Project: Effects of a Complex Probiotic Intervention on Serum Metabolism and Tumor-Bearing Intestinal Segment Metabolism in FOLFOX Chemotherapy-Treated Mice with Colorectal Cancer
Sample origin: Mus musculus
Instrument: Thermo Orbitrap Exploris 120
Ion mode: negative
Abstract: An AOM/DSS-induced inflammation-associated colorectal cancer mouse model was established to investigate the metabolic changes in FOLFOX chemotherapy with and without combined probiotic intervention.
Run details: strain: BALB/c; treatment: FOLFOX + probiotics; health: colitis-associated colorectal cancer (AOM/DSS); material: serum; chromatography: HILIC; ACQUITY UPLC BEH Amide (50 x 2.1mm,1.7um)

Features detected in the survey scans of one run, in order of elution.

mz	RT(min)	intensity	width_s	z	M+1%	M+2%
864.958	3.39	5.1e5	3	-	-	-
141.001	3.39	4.8e5	3	-	-	-
835.936	3.39	3.5e5	3	-	-	-
775.440	3.39	3.1e5	2	-	-	-
219.174	3.39	1.9e5	13	-	-	-
334.048	3.40	1.6e6	3	-	-	-
252.045	3.40	7.7e5	3	-	-	-
565.966	3.40	7.5e5	5	-	-	-
173.017	3.40	6.7e5	2	-	-	-
119.016	3.40	6.1e5	5	-	-	-
604.015	3.40	5.5e5	7	-	-	-
786.919	3.40	5.0e5	5	-	-	-
692.936	3.40	4.9e5	4	-	-	-
557.951	3.40	4.4e5	5	-	-	-
827.920	3.40	3.8e5	3	-	-	-
921.905	3.40	3.3e5	3	-	-	-
753.933	3.40	2.9e5	4	-	-	-
179.037	3.40	2.5e5	3	-	-	-
828.423	3.40	1.9e5	3	-	-	-
839.900	3.40	1.8e5	3	-	-	-
622.078	3.41	1.8e6	3	-	-	-
480.055	3.41	1.8e6	2	-	-	-
728.042	3.41	1.6e6	2	-	-	-
234.046	3.41	1.5e6	3	-	-	-
398.052	3.41	1.4e6	3	-	-	-
316.049	3.41	1.4e6	3	-	-	-
564.037	3.41	1.3e6	2	-	-	-
562.057	3.41	1.2e6	2	-	-	-
152.043	3.41	1.1e6	3	-	-	-
704.080	3.41	9.7e5	3	1	26	-
598.953	3.41	9.3e5	7	1	17	-
668.021	3.41	6.7e5	2	-	-	-
482.034	3.41	6.3e5	3	-	-	-
750.023	3.41	5.1e5	2	-	-	-
644.060	3.41	4.8e5	2	-	-	-
720.948	3.41	4.2e5	7	-	-	-
633.487	3.41	4.0e5	2	-	-	-
592.486	3.41	2.9e5	2	-	-	-
374.041	3.41	2.9e5	2	-	-	-
675.478	3.41	2.5e5	2	-	-	-
112.051	3.41	2.5e5	4	-	-	-
249.024	3.41	2.1e5	3	-	-	-
908.914	3.41	1.6e5	4	-	-	-
586.018	3.42	3.9e5	3	-	-	-
196.993	3.42	3.7e5	2	-	-	-
400.031	3.42	2.7e5	3	-	-	-
765.915	3.42	1.2e5	6	-	-	-
450.978	3.43	1.3e6	7	-	-	-
172.957	3.43	1.1e6	3	-	-	-
618.949	3.43	3.0e5	6	-	-	-
101.980	3.43	2.9e5	5	-	-	-
638.945	3.43	2.9e5	7	-	-	-
94.980	3.43	2.8e5	3	-	-	-
671.931	3.43	2.5e5	5	-	-	-
577.946	3.43	2.5e5	6	-	-	-
191.019	3.43	2.3e5	2	-	-	-
75.008	3.43	2.0e5	2	-	-	-
299.005	3.43	2.0e5	7	-	-	-
112.985	3.43	1.9e5	4	-	-	-
100.009	3.43	1.4e5	3	-	-	-
826.912	3.43	1.3e5	4	-	-	-
777.896	3.43	9.3e4	6	-	-	-
148.969	3.43	9.0e4	3	-	-	-
98.024	3.43	9.0e4	5	-	-	-
141.049	3.43	8.5e4	2	-	-	-
147.946	3.43	7.8e4	6	-	-	-
368.975	3.44	8.5e5	7	1	10	-
516.950	3.44	4.9e5	7	1	10	-
704.916	3.44	3.6e5	7	-	-	-
622.914	3.44	2.5e5	5	-	-	-
101.024	3.44	2.4e5	9	-	-	-
610.933	3.44	2.1e5	7	-	-	-
556.942	3.44	1.9e5	6	-	-	-
810.881	3.44	1.9e5	5	-	-	-
630.929	3.44	1.9e5	6	-	-	-
724.913	3.44	1.8e5	3	-	-	-
116.928	3.44	1.7e5	7	-	-	-
663.915	3.44	1.7e5	5	-	-	-
757.898	3.44	1.6e5	5	-	-	-
642.910	3.44	1.6e5	3	-	-	-
569.932	3.44	1.6e5	6	-	-	-
683.911	3.44	1.4e5	5	-	-	-
122.022	3.44	1.4e5	5	-	-	-
528.931	3.44	1.1e5	4	-	-	-
830.880	3.44	8.8e4	4	-	-	-
799.402	3.44	7.0e4	3	-	-	-
652.435	3.44	6.6e4	5	-	-	-
611.436	3.44	6.5e4	4	-	-	-
863.864	3.44	6.1e4	6	-	-	-
986.867	3.44	5.6e4	3	-	-	-
887.825	3.44	5.1e4	5	-	-	-
286.973	3.46	6.2e5	6	-	-	-
220.118	3.46	4.4e5	3	-	-	-
434.947	3.46	4.0e5	5	-	-	-
204.970	3.46	3.8e5	5	-	-	-
352.944	3.46	2.7e5	5	-	-	-
146.082	3.46	1.7e5	3	-	-	-
728.877	3.46	1.6e5	6	-	-	-
474.939	3.46	1.5e5	5	-	-	-
270.941	3.46	1.5e5	7	-	-	-
